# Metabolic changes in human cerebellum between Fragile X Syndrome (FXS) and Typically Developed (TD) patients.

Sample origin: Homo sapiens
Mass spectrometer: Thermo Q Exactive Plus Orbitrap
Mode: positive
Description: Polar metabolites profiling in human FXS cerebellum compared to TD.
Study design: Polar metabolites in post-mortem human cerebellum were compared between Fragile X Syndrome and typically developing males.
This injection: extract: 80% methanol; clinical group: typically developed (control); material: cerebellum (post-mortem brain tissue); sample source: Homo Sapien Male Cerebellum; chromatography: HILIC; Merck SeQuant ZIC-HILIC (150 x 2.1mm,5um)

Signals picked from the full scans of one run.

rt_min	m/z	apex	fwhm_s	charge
9.67	114.055	2.4e4	12	-
9.69	127.123	1.2e5	123	-
9.69	168.069	8.1e4	13	-
9.69	308.001	5.2e4	10	-
9.69	75.056	3.1e4	44	-
9.71	221.077	3.2e5	12	-
9.71	306.005	1.3e5	14	-
9.71	344.085	8.9e4	9	-
9.71	219.134	7.9e4	13	-
9.71	684.202	6.1e4	51	-
9.71	238.953	6.0e4	9	-
9.71	267.173	5.2e4	12	-
9.71	107.071	5.0e4	91	-
9.71	244.191	4.2e4	41	-
9.71	297.242	4.0e4	41	-
9.74	98.985	6.1e4	20	-
9.74	220.133	5.5e4	57	-
9.74	142.086	4.3e4	51	-
9.76	88.022	3.0e5	465	-
9.76	209.059	2.4e5	13	-
9.76	104.100	1.9e5	14	-
9.76	217.082	1.4e5	12	-
9.76	357.056	1.3e5	12	-
9.76	144.102	1.2e5	16	-
9.76	335.931	9.2e4	27	-
9.76	752.514	5.0e4	62	-
9.76	124.087	4.3e4	9	-
9.79	248.088	2.4e5	12	-
9.79	474.948	1.9e5	13	-
9.79	380.131	1.9e5	9	-
9.79	245.057	1.5e5	13	-
9.79	160.043	1.4e5	13	-
9.79	271.105	1.3e5	17	-
9.79	134.027	9.6e4	9	-
9.79	203.053	7.1e4	12	-
9.79	244.093	6.3e4	9	-
9.79	233.997	6.1e4	9	-
9.79	283.019	5.7e4	25	-
9.81	376.971	3.3e5	13	-
9.81	322.016	1.7e5	14	-
9.81	381.150	7.6e4	17	-
9.81	267.064	6.5e4	9	-
9.81	432.943	6.3e4	16	-
9.81	261.030	6.1e4	10	-
9.81	221.059	3.5e4	11	-
9.83	476.943	6.8e4	9	-
9.86	262.140	3.0e5	13	-
9.86	216.087	2.5e5	10	-
9.86	378.966	1.3e5	14	-
9.86	398.953	9.7e4	14	-
9.86	134.081	6.8e4	26	-
9.88	104.142	3.1e5	13	-
9.88	104.117	2.7e5	6	-
9.88	139.050	6.8e4	16	-
9.88	205.086	6.7e4	13	-
9.88	334.967	4.7e4	17	-
9.91	413.866	4.6e4	20	-
9.93	260.197	2.4e5	14	-
9.93	447.067	1.2e5	9	-
9.93	306.095	9.6e4	17	-
9.93	261.037	4.8e4	12	-
9.93	414.883	3.9e4	9	-
9.95	83.061	3.1e5	221	-
9.95	324.059	7.4e4	9	-
9.95	212.104	6.5e4	50	-
9.95	273.037	4.4e4	9	-
9.98	238.952	9.6e4	38	-
9.98	508.003	6.4e4	15	-
9.98	219.005	4.3e4	10	-
9.98	212.957	3.8e4	26	-
9.98	164.008	3.5e4	17	-
9.98	134.118	3.5e4	57	-
9.98	414.864	2.9e4	16	-
9.98	278.910	2.7e4	17	-
10.00	191.066	2.1e5	12	-
10.00	293.907	7.1e4	35	-
10.00	334.934	6.5e4	38	-
10.00	278.881	6.1e4	28	-
10.00	388.181	6.0e4	38	-
10.00	176.092	5.4e4	10	-
10.00	159.149	5.2e4	12	-
10.00	313.029	4.5e4	6	-
10.00	752.514	4.4e4	69	-
10.00	236.124	4.2e4	9	-
10.00	150.091	3.5e4	20	-
10.00	159.987	3.3e4	12	-
10.00	164.092	2.8e4	10	-
10.00	536.165	2.8e4	9	-
10.00	141.102	2.7e4	15	-
10.03	236.957	2.4e5	94	-
10.03	237.955	1.2e5	36	-
10.03	365.105	9.1e4	13	-
10.03	215.094	4.4e4	89	-
10.03	298.137	4.1e4	10	-
10.03	159.077	3.7e4	29	-
10.03	195.138	3.2e4	10	-
10.03	183.149	2.4e4	15	-
10.05	133.076	2.8e5	155	-
10.05	205.082	2.0e5	10	-
10.05	227.064	6.1e4	10	-
10.05	261.156	4.2e4	10	-
10.05	295.903	3.9e4	17	-
10.05	181.014	3.5e4	18	-
10.05	315.889	3.4e4	22	-
10.05	187.071	3.0e4	6	-
10.08	205.155	2.1e5	18	-
10.08	122.072	9.2e4	29	-
10.08	562.155	7.4e4	10	-
10.08	144.048	2.8e4	15	-
10.08	89.073	2.2e4	18	-
10.10	265.112	2.9e5	29	-
10.10	142.948	2.8e5	33	-
10.10	262.907	7.6e4	26	-
10.10	212.081	4.0e4	92	-
10.10	360.150	3.8e4	9	-
10.10	119.090	3.5e4	57	-
10.10	105.045	2.9e4	9	-
10.10	173.165	2.8e4	9	-
10.10	174.896	2.7e4	15	-
10.10	184.181	2.3e4	7	-
10.12	162.983	2.7e4	18	-
10.12	124.076	2.6e4	44	-
10.15	158.922	9.8e4	32	-
10.15	94.066	8.4e4	15	-
10.15	584.089	7.5e4	13	-
10.15	422.036	7.0e4	12	-
10.15	313.933	5.5e4	15	-
10.15	612.119	3.7e4	7	-
10.15	335.915	3.6e4	13	-
10.15	180.904	3.4e4	20	-
10.15	221.074	3.2e4	66	-
10.15	760.219	2.4e4	12	-
10.15	114.105	2.0e4	10	-
10.17	405.009	1.0e5	12	-
10.17	176.038	8.7e4	12	-
10.17	589.044	4.2e4	10	-
10.17	404.176	3.3e4	12	-
10.17	212.165	2.4e4	23	-
10.17	255.195	2.2e4	15	-
10.20	291.130	1.8e5	10	-
10.20	203.007	5.2e4	35	-
10.20	256.983	3.0e4	15	-
10.20	105.074	2.8e4	16	-
10.20	788.278	2.5e4	12	-
10.20	168.102	2.3e4	10	-
10.22	142.086	7.7e4	16	-
10.22	215.957	4.8e4	16	-
10.22	270.148	3.4e4	16	-
10.22	157.097	3.2e4	28	-
10.22	172.112	2.7e4	10	-
10.22	171.157	2.4e4	20	-
10.22	181.122	2.1e4	13	-
10.25	205.118	9.4e4	10	-
10.25	273.148	8.3e4	16	-
10.25	212.106	8.1e4	89	-
10.25	134.045	3.5e4	15	-
10.25	144.927	3.1e4	7	-
10.25	122.086	3.1e4	20	-
10.25	149.060	3.1e4	22	-
10.25	370.960	2.9e4	6	-
10.25	199.133	2.7e4	26	-
10.25	150.991	2.6e4	25	-
10.25	294.228	2.3e4	22	-
10.25	195.088	2.2e4	9	-
10.27	364.065	2.5e5	12	-
10.27	319.113	7.3e4	13	-
10.27	766.621	6.3e4	10	-
10.27	237.939	3.5e4	9	-
10.29	274.014	5.7e4	19	-
10.29	386.047	4.0e4	12	-
10.29	364.171	3.4e4	9	-
10.29	322.090	3.4e4	7	-
10.29	128.954	2.9e4	15	-
10.29	126.103	2.7e4	37	-
10.29	200.201	2.7e4	20	-
10.29	87.056	2.5e4	54	-
10.32	134.081	6.0e4	15	-
10.32	209.154	2.4e4	7	-
10.34	308.127	2.3e5	15	-
10.34	261.037	1.8e5	13	-
10.34	283.019	1.6e5	12	-
10.34	127.039	9.6e4	12	-
10.34	306.094	8.3e4	9	-
10.34	188.176	7.1e4	53	-
10.34	124.087	5.1e4	13	-
10.34	129.139	3.9e4	9	-
10.34	125.108	2.9e4	18	-
10.34	141.102	2.9e4	15	-
10.34	114.980	2.9e4	22	-
10.34	213.148	2.6e4	9	-
10.37	333.169	1.6e5	45	-
10.37	225.016	8.6e4	12	-
10.37	243.026	7.7e4	12	-
10.37	278.063	5.7e4	10	-
10.37	294.112	4.7e4	10	-
10.37	504.997	4.1e4	9	-
10.37	298.993	3.7e4	9	-
10.37	207.005	3.5e4	7	-
10.37	206.083	2.9e4	37	-
10.37	159.990	2.6e4	19	-
10.39	212.087	8.1e4	36	-
10.39	906.005	5.9e4	13	-
10.39	130.123	5.1e4	73	-
10.39	487.007	4.5e4	10	-
10.39	206.139	4.3e4	105	-
10.39	137.025	2.6e4	12	-
10.39	159.986	2.5e4	10	-
10.39	536.165	2.3e4	22	-
10.42	427.095	3.0e5	12	1
10.42	449.077	4.6e4	10	-
10.42	160.108	4.0e4	211	-
10.42	189.122	3.2e4	28	-
10.42	150.091	3.1e4	7	-
10.42	124.041	3.1e4	53	-
10.42	188.092	2.3e4	26	-
10.44	580.991	5.3e4	15	-
10.44	90.055	4.4e4	63	-
10.44	298.187	3.0e4	7	-
10.44	194.102	2.5e4	10	-
10.44	136.087	2.3e4	23	-
10.44	82.014	2.2e4	18	-
10.47	287.087	2.8e5	10	1
10.47	102.055	1.0e5	12	-
10.47	241.082	7.2e4	12	-
10.47	767.160	5.7e4	22	-
10.47	365.036	5.4e4	10	-
10.47	70.130	4.6e4	6	-
10.47	407.571	4.6e4	13	-
10.47	403.132	4.0e4	10	-
10.49	84.045	3.1e5	12	-
10.49	426.172	2.5e5	12	1
10.49	766.776	2.1e5	6	-
10.49	664.539	1.5e5	9	-
10.49	647.144	1.2e5	9	-
10.49	538.167	1.2e5	13	-
10.49	712.292	1.1e5	18	-
10.49	263.087	9.9e4	15	-
10.49	767.007	9.9e4	32	-
10.49	269.077	9.2e4	10	-
10.49	158.045	8.6e4	12	-
10.49	447.039	7.7e4	15	-
10.49	393.197	5.6e4	9	-
10.49	404.202	5.3e4	9	-
10.49	408.161	4.8e4	10	-
10.49	245.077	4.6e4	7	-
10.49	653.152	4.3e4	7	-
10.49	299.085	4.0e4	10	-
10.49	88.040	3.6e4	9	-
10.49	317.018	3.6e4	9	-
10.49	609.188	3.4e4	7	-
10.49	378.187	3.1e4	7	-
10.49	363.151	2.7e4	9	-
10.49	76.274	2.5e4	6	-
10.51	361.017	9.9e4	13	-
10.51	349.062	9.1e4	15	-
10.51	203.146	5.7e4	18	-
10.51	363.012	4.3e4	9	-
10.51	155.118	3.6e4	130	-
10.51	247.140	3.1e4	12	-
10.51	212.164	3.0e4	63	-
10.51	171.100	2.8e4	13	-
10.51	133.101	2.6e4	39	-
10.51	164.107	2.3e4	12	-
10.51	158.129	2.1e4	9	-
10.54	134.081	7.0e4	31	-
10.54	297.048	5.6e4	9	-
10.54	124.087	4.7e4	16	-
10.54	304.175	3.5e4	42	-
10.54	117.066	3.3e4	47	-
10.54	258.170	2.4e4	7	-
10.56	242.642	1.6e5	15	2
10.56	204.147	6.9e4	16	-
10.59	830.423	1.3e5	19	2
10.59	189.122	3.1e4	35	-
10.61	766.699	1.9e5	9	-
10.61	712.006	1.2e5	29	-
10.61	711.863	7.7e4	29	2
10.61	262.907	3.9e4	23	-
10.61	304.161	3.2e4	10	-
10.61	105.074	2.7e4	35	-
10.61	157.097	2.6e4	16	-
10.61	122.027	2.4e4	15	-
10.64	766.622	1.8e5	9	-
10.64	712.149	1.4e5	7	-
10.64	830.756	8.8e4	31	-
10.64	830.506	7.7e4	28	-
10.64	336.140	5.4e4	9	-
10.64	276.155	3.1e4	12	-
10.64	353.207	2.9e4	57	-
10.64	195.088	2.1e4	10	-
10.66	307.150	1.6e5	10	-
10.66	283.019	1.3e5	10	-
10.66	712.437	9.8e4	6	-
10.66	306.094	7.8e4	13	-
10.66	291.082	6.3e4	10	-
10.66	263.081	6.2e4	66	-
10.66	305.001	6.1e4	12	-
10.66	134.045	3.7e4	12	-
10.66	96.064	2.8e4	15	-
10.66	335.932	2.2e4	9	-
10.68	124.087	4.3e4	10	-
10.68	402.978	3.4e4	9	-
10.68	284.074	3.2e4	9	-
10.68	278.881	2.9e4	18	-
10.68	320.975	2.7e4	6	-
10.68	149.096	2.1e4	9	-
10.71	80.050	1.5e5	25	-
10.71	144.066	5.1e4	12	-
10.71	905.823	4.1e4	10	-
10.71	664.875	3.8e4	13	-
10.71	186.185	3.6e4	95	-
10.71	152.107	2.7e4	56	-
10.71	168.102	2.0e4	9	-
10.73	712.078	1.0e5	22	-
10.73	766.544	8.5e4	12	-
10.73	830.339	5.3e4	42	3
10.73	180.138	2.1e4	15	-
10.76	766.930	1.2e5	7	-
10.76	830.255	5.7e4	15	3
10.76	182.009	2.9e4	28	-
10.76	202.144	2.3e4	15	-
10.78	711.935	1.3e5	22	-
10.78	664.674	7.5e4	9	-
10.78	176.092	3.4e4	38	-
10.78	735.076	3.3e4	9	-
10.78	162.983	3.1e4	61	-
10.78	164.092	2.7e4	16	-
10.78	105.045	2.5e4	25	-
10.78	219.174	2.4e4	18	-
10.78	418.380	2.4e4	12	-
10.78	83.050	2.3e4	15	-
10.78	183.149	2.2e4	13	-
10.81	260.197	9.7e4	16	-
10.81	767.084	8.2e4	7	-
10.81	711.791	7.1e4	26	-
10.81	238.038	6.0e4	10	-
10.81	828.589	5.6e4	37	-
10.81	126.103	3.0e4	67	-
10.81	150.991	2.6e4	12	-
10.81	182.165	2.6e4	7	-
10.81	334.934	2.2e4	19	-
10.83	122.089	8.4e4	15	-
10.83	334.984	6.0e4	10	-
10.83	130.602	4.9e4	12	-
10.83	122.077	3.4e4	88	-
10.83	172.112	3.2e4	102	-
10.83	154.123	2.6e4	10	-
10.83	102.055	2.3e4	23	-
10.83	142.098	2.2e4	16	-
10.86	103.087	4.6e4	54	-
10.86	260.000	4.5e4	59	-
10.86	200.165	3.9e4	70	-
10.86	216.878	3.5e4	25	-
10.86	392.287	3.2e4	38	-
10.86	250.927	2.4e4	13	-
10.86	290.269	2.2e4	19	-
10.86	162.907	2.0e4	15	-
10.86	188.107	1.9e4	15	-
10.88	830.839	6.7e4	37	-
10.88	180.904	4.1e4	34	-
10.88	212.957	3.3e4	54	-
10.88	260.934	2.7e4	22	-
10.90	709.791	1.2e5	31	-
10.90	218.973	5.7e4	42	-
10.90	258.939	5.6e4	66	-
10.90	124.041	3.5e4	9	-
10.90	206.083	2.9e4	15	-
10.90	96.064	2.8e4	10	-
10.90	590.089	2.7e4	7	-
10.90	160.116	2.7e4	23	-
10.90	342.139	2.7e4	16	-
10.90	114.055	2.3e4	13	-
10.90	234.939	2.3e4	25	-
10.93	250.051	2.0e5	41	-
10.93	709.934	1.5e5	28	-
10.93	710.220	1.4e5	31	-
10.93	828.088	9.9e4	23	-
10.93	827.921	7.7e4	26	-
10.93	621.694	5.1e4	18	-
10.93	760.219	4.7e4	16	-
10.93	89.073	3.2e4	41	-
10.93	159.149	2.8e4	20	-
10.93	124.059	2.5e4	9	-
10.93	226.180	2.4e4	12	-
10.93	199.170	2.0e4	15	-
10.95	86.097	1.2e5	31	-
10.95	259.092	6.8e4	10	-
10.95	248.076	6.4e4	10	-
10.95	679.208	6.1e4	13	-
10.95	613.159	5.6e4	9	-
10.95	299.085	4.9e4	12	-
10.95	399.250	2.4e4	16	-
10.95	182.118	2.3e4	12	-
10.95	149.096	2.2e4	9	-
10.98	277.103	2.3e5	13	-
10.98	710.364	8.8e4	20	-
10.98	669.078	6.7e4	12	1
10.98	709.647	4.0e4	35	-
10.98	360.033	3.9e4	9	-
10.98	168.102	3.1e4	25	-
